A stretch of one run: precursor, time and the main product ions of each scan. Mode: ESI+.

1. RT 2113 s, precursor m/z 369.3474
351.3425 41
327.0513 50
324.2853 87
313.1777 38
287.2448 68
273.2716 37
259.1660 67
257.2188 54
247.2936 32
243.1393 100
233.1434 85
229.1883 32
215.1433 38
203.1707 62
189.1497 60
161.0538 65
147.1224 45
135.0139 51

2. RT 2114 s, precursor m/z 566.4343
555.7350 5
549.4150 33
548.2074 31
531.2925 5
522.8823 9
521.7141 8
507.2130 12
506.2177 18
495.0042 5
482.1181 5
481.0307 7
449.4107 5
372.1507 9
371.1049 6
369.3889 100
338.0956 4
309.1852 5
296.1634 8

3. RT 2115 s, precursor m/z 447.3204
447.3233 100
432.4486 5
431.1397 18
430.3163 10
429.2527 34
403.0961 4
391.0982 57
389.1921 4
362.0047 4
335.1495 5
328.1862 4
307.1414 14
289.1561 24
259.1833 12
241.1834 4
229.1749 10
228.1626 9
141.1718 13

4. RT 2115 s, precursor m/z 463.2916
463.2948 65
461.4066 25
407.0994 53
406.2403 28
351.0311 38
327.1901 47
321.6677 23
301.9491 22
301.0194 21
275.0040 36
224.9753 100
151.8040 21
147.1142 33
124.9355 33
123.1134 21
119.0787 22
95.0844 28

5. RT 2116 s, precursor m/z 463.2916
454.3082 11
446.2676 49
445.3980 100
421.3073 8
419.2242 8
407.0773 60
404.1858 11
403.3390 10
401.2861 11
389.2266 7
377.9567 7
375.1544 11
327.2173 8
301.1323 6
277.2992 5
269.2225 9
240.8620 6
123.0659 6

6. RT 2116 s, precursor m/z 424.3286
424.3249 47
409.3046 38
368.2658 100
367.2585 5
353.2426 36
312.2042 28
311.1962 1
297.1808 6
256.1424 2
219.1711 58
218.1635 2
206.1635 49
203.1400 9
191.1401 16
163.1094 3

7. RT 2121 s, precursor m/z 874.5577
857.4537 8
856.6396 51
842.6420 6
835.8530 7
815.6105 19
812.9730 7
792.5022 8
789.2799 12
787.4791 50
771.5468 7
760.3611 8
756.6393 7
754.6421 6
689.6390 100
682.8064 6
650.7709 9
590.4216 10
444.2849 6

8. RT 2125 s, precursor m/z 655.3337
655.3326 100
623.3058 2
599.2711 47
598.2684 12
543.2089 9
542.2065 4
369.2045 4
368.2014 4
367.1967 3
339.1944 2
338.1918 3
337.1886 2
313.1416 3
312.1392 4
311.1362 4
282.1299 2
281.1260 2
264.2645 2

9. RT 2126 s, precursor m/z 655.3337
638.3615 2
637.3965 2
623.3591 7
600.7607 1
600.0683 1
599.2766 100
598.2836 22
597.4839 2
567.4777 1
543.3273 4
542.2411 3
449.2348 2
370.1972 2
369.2456 1
341.2308 2
340.2045 4
339.1331 2
283.1996 1

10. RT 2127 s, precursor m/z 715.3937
715.3940 90
659.3313 27
603.2701 100
547.2082 16
184.0709 1

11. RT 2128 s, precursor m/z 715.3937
715.3844 54
660.3914 3
659.3341 100
603.3009 11

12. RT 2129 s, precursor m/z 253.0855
239.9167 11
235.2010 9
229.9203 44
217.1945 6
211.0276 19
196.1662 5
195.0333 40
192.9998 21
168.9816 100
150.9728 6
150.9540 12
132.9614 24
126.9353 12
123.1150 6
116.9664 36
109.0996 8
108.9251 42
95.0845 8

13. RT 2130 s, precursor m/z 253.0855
236.2152 6
235.2105 85
217.1353 15
211.0125 67
207.2360 11
197.1398 8
196.1417 6
195.0065 100
192.9447 47
179.2315 6
176.9622 6
175.0551 11
169.0956 6
153.1270 6
151.0574 4
139.0953 4
137.1357 7
134.9886 4

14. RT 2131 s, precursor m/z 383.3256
365.2903 100
355.3958 10
341.2687 4
325.3185 8
323.3172 8
271.2818 5
269.2645 3
259.2692 3
257.3232 8
255.3061 3
253.1915 5
245.2638 4
243.2321 6
239.1962 4
217.1960 4
203.2344 5
189.1414 11
175.1100 9

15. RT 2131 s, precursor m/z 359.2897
328.8477 8
318.8522 35
303.0742 5
278.8104 3
269.9623 6
267.9647 4
239.2332 4
229.9205 10
227.9214 5
137.1306 10
123.1152 26
121.0632 16
111.1154 4
109.0998 59
105.0685 31
103.0529 4
97.1000 21
95.0844 100

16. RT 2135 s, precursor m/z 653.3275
623.3563 2
621.3450 37
598.2027 2
597.2991 100
591.4283 2
575.4280 5
565.2632 15
557.3695 5
541.2788 8
527.4225 3
509.1847 3
447.1751 3
433.2764 2
377.2427 2
369.1770 3
363.2194 2
339.1222 7
283.0688 3

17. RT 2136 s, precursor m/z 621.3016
591.3119 4
565.2327 100
535.3948 1
509.1751 12
377.0973 1
363.0471 1

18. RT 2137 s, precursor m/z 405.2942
388.2796 5
387.3964 39
386.7568 6
347.2359 8
345.2834 12
307.1844 14
293.1142 27
289.0814 25
279.1490 20
275.0572 100
265.2069 11
261.0117 97
251.2780 7
247.1042 31
149.0370 15
141.1681 21
127.1685 37
113.0333 33

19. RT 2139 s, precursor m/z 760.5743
743.6232 7
742.5452 32
725.6392 3
715.4324 10
676.3265 3
675.4072 25
606.6174 3
575.5946 9
547.2960 4
506.2948 3
505.1808 7
504.2299 4
503.0248 3
482.4097 3
430.3430 3
282.0164 3
280.9770 5
183.9827 100

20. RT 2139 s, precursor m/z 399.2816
381.3107 29
309.2751 10
299.1550 15
296.2907 10
213.0513 20
199.0698 100
173.0936 11
159.1148 9
143.0082 38
129.0527 32
124.9982 9
121.0631 8
111.0424 61
109.0998 18
101.0944 14
101.0584 36
98.9830 21
95.0842 13

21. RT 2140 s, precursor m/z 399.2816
382.2743 2
381.3180 21
371.4421 1
363.3540 2
353.3661 2
343.2052 1
341.2597 2
339.2297 3
337.1757 1
325.2802 2
299.1029 100
287.2181 1
273.2165 7
269.1849 1
255.1093 29
227.0913 2
199.0119 12
129.0595 4

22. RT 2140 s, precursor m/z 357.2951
326.8495 19
317.8548 4
316.8536 100
298.8438 5
287.0026 18
286.0049 5
285.0026 6
267.9633 33
264.3120 2
243.0051 2
227.9221 7
226.1083 3
138.0898 4
133.0478 5
128.9518 4
115.0374 54
90.0449 2

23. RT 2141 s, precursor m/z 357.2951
340.3213 9
339.2464 27
329.2030 3
315.0851 4
312.9142 6
297.0621 4
294.3626 3
285.2142 3
283.1960 5
269.0792 6
268.1150 4
267.1731 4
245.0833 100
227.1453 24
209.1136 2
133.0242 29
115.0074 44
113.1413 9

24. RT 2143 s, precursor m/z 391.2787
373.4235 2
279.0970 100
275.0864 3
261.0863 24
251.0762 1
247.0997 3
166.9683 17
149.8115 1
148.9406 88
113.0916 23
71.1004 5

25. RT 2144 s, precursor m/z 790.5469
782.3405 7
773.6943 25
772.5251 47
761.1763 5
754.5286 6
740.3424 4
731.7283 15
730.7590 8
707.8149 5
692.5919 8
649.6751 7
605.6357 100
591.4657 11
526.3757 4
503.4340 5
406.9899 6
364.2806 4
184.0273 9

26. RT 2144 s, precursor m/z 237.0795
237.0801 3
195.0331 82
152.9870 3
134.9767 10
116.9664 100

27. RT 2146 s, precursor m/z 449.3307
440.7846 10
431.3145 100
426.9512 13
417.5022 14
413.5053 19
407.1928 8
405.1357 6
393.0579 7
391.0822 8
390.1477 7
389.0278 21
371.2573 10
364.0938 10
343.1839 8
333.8183 9
324.1205 7
179.0982 8
109.0294 7

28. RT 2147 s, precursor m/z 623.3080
623.3081 100
593.2950 5
567.2477 31
566.2457 5
537.2358 14
511.1835 22
510.1810 11
481.1743 6
423.3196 26
379.0907 7
378.0895 10
365.1732 8
364.1694 5
347.1721 15
184.0706 12
147.0185 5
118.0117 13
117.0084 53

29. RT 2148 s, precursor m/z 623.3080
606.4741 4
605.5326 3
593.3658 4
587.3217 2
567.2606 100
566.2706 22
565.3121 4
563.3406 3
560.3344 2
538.0714 2
537.3267 3
525.5991 2
511.2959 7
510.3044 8
459.1989 10
423.3238 10
403.2988 5
184.0463 2

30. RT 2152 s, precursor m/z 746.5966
737.3955 2
729.5460 16
728.5494 18
693.6558 2
688.3324 2
686.4102 2
673.3977 1
659.4275 2
640.8592 2
605.7002 18
604.5069 2
563.9906 2
561.6514 3
547.3612 7
482.4435 2
220.2616 1
219.2021 1
183.9756 100

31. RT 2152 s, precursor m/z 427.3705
401.4772 2
391.9454 2
341.4131 2
318.9123 2
306.1921 2
301.1357 3
286.0798 2
269.2063 9
249.9881 2
249.9652 2
240.2643 3
155.8081 2
147.0627 8
129.0529 63
123.1154 3
111.0426 100
101.0584 51

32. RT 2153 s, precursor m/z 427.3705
410.3893 4
409.3226 8
385.6801 1
369.2766 1
367.1638 3
353.3315 2
315.2256 1
287.1527 27
269.1555 100
253.1293 1
251.1741 2
129.0885 11
111.0553 2
101.0591 1

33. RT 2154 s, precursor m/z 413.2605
396.3369 28
395.2697 79
381.3212 10
353.2287 14
341.2955 8
339.2749 14
328.0135 9
313.0727 13
301.1329 100
299.1292 9
293.1658 8
287.2560 14
273.1581 20
269.1654 51
255.1967 70
185.0703 8
129.0372 30
111.0550 9

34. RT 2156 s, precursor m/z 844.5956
844.6008 29
826.6587 100
822.5000 5
808.7855 23
800.9592 5
790.5505 6
785.7070 13
783.0016 6
759.3542 10
757.6099 4
659.6665 46
648.7008 6
606.4534 9
562.4235 5
546.3544 7
510.4689 16
508.4806 33
184.0688 17

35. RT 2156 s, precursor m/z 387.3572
387.3570 100
369.3459 8
287.2694 17
275.2332 11
259.2386 8
233.2229 11
219.2074 10
175.1455 11
163.1460 9
161.1302 10
149.1304 12
147.1147 8
135.1149 10
123.1153 13
121.0996 12
109.0998 17
107.0841 10
95.0844 16

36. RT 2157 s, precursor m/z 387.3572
369.3295 100
343.2863 4
331.1964 10
301.2416 6
287.2845 33
275.1517 10
273.1985 6
261.1916 13
259.2623 7
247.1496 8
243.2112 5
233.1662 19
221.2149 10
219.2085 13
207.1542 5
193.1489 7
189.2130 4
85.0884 4

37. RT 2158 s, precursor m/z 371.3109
355.0656 3
353.0397 4
329.0028 12
325.3259 3
310.9926 8
294.9977 1
285.0059 3
268.9463 7
252.9515 2
195.0333 100
192.8950 2
159.0130 3
147.0632 2
129.0529 6
118.9821 2
116.9665 14
111.0426 6
101.0585 3

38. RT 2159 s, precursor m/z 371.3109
355.0028 63
353.1260 11
335.1540 1
329.8771 2
328.9559 26
326.8468 3
311.0822 4
294.9912 2
286.9805 1
259.1021 100
241.0410 30
237.0472 1
195.0896 5
146.9505 18
128.9986 21
111.0515 2

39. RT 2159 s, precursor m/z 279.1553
261.2531 13
261.2176 24
261.1785 14
243.2070 14
229.9165 10
201.0428 9
149.0213 100
137.0946 10
123.1148 15
121.0989 13
109.1001 14
95.0845 22

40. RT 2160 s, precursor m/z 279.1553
261.2029 27
251.2531 6
237.0235 2
232.2509 3
223.1653 5
221.1725 2
219.2591 3
207.1056 1
205.0255 100
195.1898 3
191.1997 3
167.0619 19
159.2086 2
157.1926 2
155.1645 2
153.0360 2
148.9873 13
125.1255 3

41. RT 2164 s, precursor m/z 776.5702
759.6824 28
758.6121 71
754.4166 13
748.4340 12
733.5165 13
732.4913 9
729.4388 9
717.5291 24
702.2780 9
688.2717 15
658.5736 15
652.5426 9
634.5137 8
591.6757 100
476.3676 8
465.3448 8
447.1116 9
184.0655 75

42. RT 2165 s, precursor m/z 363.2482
346.2410 8
345.2661 24
321.0814 4
317.2791 6
314.2059 4
307.0919 7
305.9749 2
305.1281 2
303.1787 6
265.1574 17
262.1740 2
247.1476 100
237.1759 2
209.0565 3
195.0363 8
177.2001 3
148.9962 19
99.0493 26

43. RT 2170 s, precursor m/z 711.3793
694.5286 14
693.5151 27
692.6245 13
675.1967 11
667.8500 15
666.0024 7
653.3807 100
651.1719 29
648.4978 7
635.0123 6
633.5206 7
626.5499 12
613.4928 33
599.5060 6
590.6805 6
587.6646 6
547.4087 12
483.3817 8

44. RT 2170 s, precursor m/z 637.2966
637.2955 14
581.2342 100
525.1721 44
469.1115 5
393.0807 17
337.0186 6
295.1073 1
239.0434 1
185.0741 3
184.0705 16
147.1150 1

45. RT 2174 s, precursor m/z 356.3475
340.0753 8
339.2571 100
338.1390 32
321.2891 7
320.3111 4
314.3508 5
312.0649 21
310.2105 4
301.1205 4
300.1609 4
298.2665 4
297.2067 4
295.9008 6
293.0450 7
271.9967 4
268.9645 5
268.0567 7
226.1490 4

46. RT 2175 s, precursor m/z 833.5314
770.4903 6
746.4703 38
647.5863 5
618.5256 5
471.4642 5
464.0901 5
407.9927 5
371.2391 4
357.8219 6
338.1230 5
291.8407 5
219.1707 23
195.1762 5
190.2074 5
185.0744 12
184.0707 100
163.1086 11
124.8810 4

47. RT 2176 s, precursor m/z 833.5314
815.6108 57
812.2500 8
788.5773 20
774.4839 23
770.4902 100
748.3326 14
746.5520 80
714.5934 11
699.3295 10
648.3049 54
645.3682 9
624.3484 8
592.2809 20
451.1805 8
356.0814 19
282.1949 9
280.9590 8
219.0966 13

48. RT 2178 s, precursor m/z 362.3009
345.2341 100
344.1629 6
313.3256 40
295.2063 23
285.2544 8
275.2145 4
271.2676 8
263.2257 3
261.2224 5
229.1139 5
217.2057 5
203.1928 4
187.0825 3
183.0237 3
177.1078 5
167.0334 3
147.1042 4
135.0694 3

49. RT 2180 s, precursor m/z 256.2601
239.9075 4
239.0409 45
238.1726 100
220.1638 11
215.0551 4
214.1075 7
197.0399 12
196.1042 9
193.9452 3
183.1037 4
182.0686 3
172.0663 4
140.1647 4
135.1046 3
124.0129 4
122.0966 4
112.0457 3
83.0865 3

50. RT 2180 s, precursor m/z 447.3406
407.7830 19
391.1020 52
361.0922 9
358.8940 13
335.0400 35
318.8529 21
316.8514 13
259.0097 72
255.0742 12
245.0901 37
189.0282 40
165.0290 14
161.0348 21
149.0214 22
147.1143 24
147.0186 55
117.0085 100
105.0675 7

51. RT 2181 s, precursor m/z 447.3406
431.1089 26
430.2690 16
429.3220 63
412.3642 6
411.4789 10
391.1758 100
387.2920 12
373.2926 8
335.2020 8
331.2045 8
329.2328 6
313.3764 40
307.3174 17
289.1837 33
255.3041 37
197.2536 13
141.1798 43
99.0917 12

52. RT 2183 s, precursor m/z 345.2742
327.2563 9
313.1918 100
295.1564 33
289.1838 5
285.2886 15
275.1505 4
271.1658 14
263.1249 7
261.1457 10
247.1204 7
229.1692 7
215.1089 4
203.1861 7
201.0917 4
189.1768 5
187.1547 4
177.1804 7
163.1631 5

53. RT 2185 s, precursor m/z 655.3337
655.3326 100
449.1693 90
448.1663 85
447.1630 31
419.1599 18
393.1072 39
392.1047 48
391.1015 27
385.1986 28
384.1965 27
355.1890 51
354.1864 55
353.1828 34
324.1761 18
246.0935 31
245.0903 36
189.0284 22
117.0085 78

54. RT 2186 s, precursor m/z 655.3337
638.6854 4
637.2825 4
625.4207 3
599.3878 4
449.1755 100
448.1766 95
447.1798 38
403.2270 3
402.3871 3
393.0691 13
392.0960 19
391.0886 9
385.1746 3
384.2444 4
371.2379 4
355.2466 6
354.2039 8
353.1895 4

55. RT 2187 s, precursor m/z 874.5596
857.8433 5
856.6321 50
838.5750 4
830.7130 9
820.7698 8
816.4697 5
815.6771 19
789.6724 5
788.4623 8
787.5635 55
771.6598 4
735.0889 5
703.7197 5
691.5298 6
689.6967 100
609.5133 4
590.4304 5
184.0233 5

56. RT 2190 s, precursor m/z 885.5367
876.1960 4
868.5001 10
867.5129 39
855.4292 3
839.9535 4
826.5765 9
825.6012 9
809.3812 5
801.2062 5
798.5631 17
649.2758 4
625.5448 100
623.2343 3
512.0209 3
430.7939 5
341.2576 13
283.1446 3
267.2452 4

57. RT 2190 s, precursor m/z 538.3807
417.0298 8
397.3618 91
346.9691 5
341.3359 4
301.0549 14
300.0578 6
299.0567 11
283.0441 8
281.0461 9
270.0967 4
269.0939 6
221.0802 3
184.0704 24
151.0386 3
149.0428 13
124.9979 4
104.1056 100
95.0844 4

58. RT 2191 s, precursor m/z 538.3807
522.1420 2
521.1587 30
520.2471 23
505.0783 13
503.7053 1
489.2737 1
480.3563 2
477.8949 3
453.0210 2
398.3118 2
397.3817 100
283.1056 4
282.1734 3
281.0222 3

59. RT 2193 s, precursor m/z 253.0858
239.9153 9
235.2011 7
235.1630 6
229.9204 36
211.0280 15
196.1660 5
195.0333 37
192.9997 17
168.9817 100
150.9716 4
150.9538 16
132.9611 19
126.9349 11
123.1150 5
116.9665 33
109.0994 5
108.9251 39
95.0843 6

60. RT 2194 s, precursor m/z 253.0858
235.1302 82
221.1704 4
217.2092 18
210.9936 56
209.2206 5
207.2315 11
197.1659 7
195.0518 100
192.9828 24
189.1968 4
176.9893 5
174.9080 5
168.9910 7
155.0870 4
151.0634 7
139.1361 4
123.0552 4
59.0702 29

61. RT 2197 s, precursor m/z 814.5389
797.5283 56
796.6938 57
791.5533 17
778.6766 39
755.4755 46
740.8361 16
727.4192 34
718.2649 50
716.9774 26
674.4653 20
669.3431 17
647.6126 20
645.7798 20
629.6039 100
607.0682 28
596.3142 17
207.8723 30
184.0287 85

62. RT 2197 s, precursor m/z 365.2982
365.2990 100
349.0400 12
347.3068 4
266.2656 4
253.8678 4
224.9757 8
216.9327 4
203.0505 16
193.9948 5
185.0385 7
159.1146 7
123.1144 9
121.0991 6
109.0999 15
95.0843 11

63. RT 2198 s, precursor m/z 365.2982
348.2645 27
347.2617 100
337.3064 11
330.1914 7
329.2913 9
323.2129 8
322.1444 7
319.2610 13
316.2985 7
307.1004 7
305.0645 15
263.2185 7
253.1223 8
248.2368 9
221.1606 7
209.1502 7
193.1604 7
165.0833 7

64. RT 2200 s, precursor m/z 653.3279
653.3273 53
447.1630 100
417.1530 22
401.2033 18
391.1017 56
383.1931 35
361.0916 14
353.1826 63
335.0393 6
323.1725 24
297.1208 7
259.0096 8
245.0903 40
241.0589 18
211.0488 11
189.0283 18
147.0186 11
117.0085 49

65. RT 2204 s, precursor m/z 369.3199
369.3190 58
357.1275 1
327.0733 20
324.3215 100
323.7523 1
261.0652 2
248.8637 1
195.0343 1
193.0173 2
181.0232 2
166.0747 1

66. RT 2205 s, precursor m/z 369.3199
352.2402 14
351.1943 73
328.2687 6
327.1754 100
325.2610 13
324.3014 89
319.3123 7
313.1378 14
309.1460 11
295.2543 8
285.0807 12
281.0905 19
263.1673 7
259.2154 7
257.2450 7
239.1725 7
233.2911 14
215.2326 9

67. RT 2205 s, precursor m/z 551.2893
551.2891 100
477.2537 13
299.0116 15
298.0107 4
281.0011 59
280.0005 15
278.9838 9
277.9830 3
269.0012 17
250.9908 73
249.9902 17
248.9895 5
224.9755 67
223.9750 16
208.9808 63
207.9811 14
111.1153 5
97.0999 9

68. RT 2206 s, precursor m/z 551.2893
542.7208 27
534.4225 60
533.4717 100
532.4227 15
516.2937 18
509.3394 28
507.2468 15
493.3630 46
491.2472 62
488.5939 28
478.5508 20
477.3561 50
465.9366 15
461.3209 18
435.2485 15
389.2934 28
323.3472 14
281.1512 15

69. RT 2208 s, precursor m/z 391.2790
374.2888 2
373.2635 2
279.1105 100
277.8091 1
261.0208 21
251.1190 2
166.9904 16
149.0004 76
113.0756 27
71.0682 7

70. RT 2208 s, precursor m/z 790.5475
763.4576 4
620.6705 4
519.9555 4
448.7068 4
446.2729 44
433.9461 4
383.2776 15
356.9520 4
351.2488 3
344.6927 3
299.8131 4
281.0013 3
185.0736 6
184.0704 100
160.1407 3
150.0325 4

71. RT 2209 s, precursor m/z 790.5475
773.6973 12
772.5969 12
732.9059 5
731.4996 17
705.0931 5
657.2078 4
649.7140 13
628.5127 4
605.5536 100
591.3289 16
534.2413 9
523.0119 4
521.3878 5
517.3352 5
514.2451 5
446.3039 51
439.1119 4
415.3215 4

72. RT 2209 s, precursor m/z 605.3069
605.3063 100
399.1428 26
337.1879 7
335.1726 6
333.0966 1
315.0862 1
281.1263 3
279.1107 7
269.1263 13
251.1162 1
225.0642 13
213.0645 1
161.0938 2
149.0342 1
121.0996 1
109.0998 1
97.1000 1
95.0843 1

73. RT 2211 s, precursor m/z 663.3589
605.3054 73
575.9645 3
551.3245 8
529.3222 3
527.2921 11
495.2585 38
439.1972 16
399.1418 18
383.1294 3
359.1047 4
347.3763 3
337.1893 4
269.1268 8
225.0643 11
185.0743 11
184.0705 100
120.8531 3
95.0843 3

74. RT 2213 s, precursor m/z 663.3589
645.4913 7
627.4655 2
619.3784 2
615.4822 2
607.4321 28
606.1284 3
605.3151 100
603.3532 2
578.1899 4
564.2741 1
561.8754 2
551.4582 5
527.3350 6
471.9268 2
399.1995 1
367.3146 3
318.8765 2
184.0797 6

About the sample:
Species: Homo sapiens
MS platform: LTQ Orbitrap Velos
This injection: material: cultured lung cells, lipid extract; strain: Calu-3; treatment: pandemic H1N1 influenza virus (Cal04); method: lipidomics LC-MS/MS, positive mode, C18 column, LTQ Orbitrap Velos; time: 7 h; extract: MPLEx chloroform/methanol, organic phase (lipids)
Project: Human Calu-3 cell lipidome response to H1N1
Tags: omics, lipidomics, H7N9
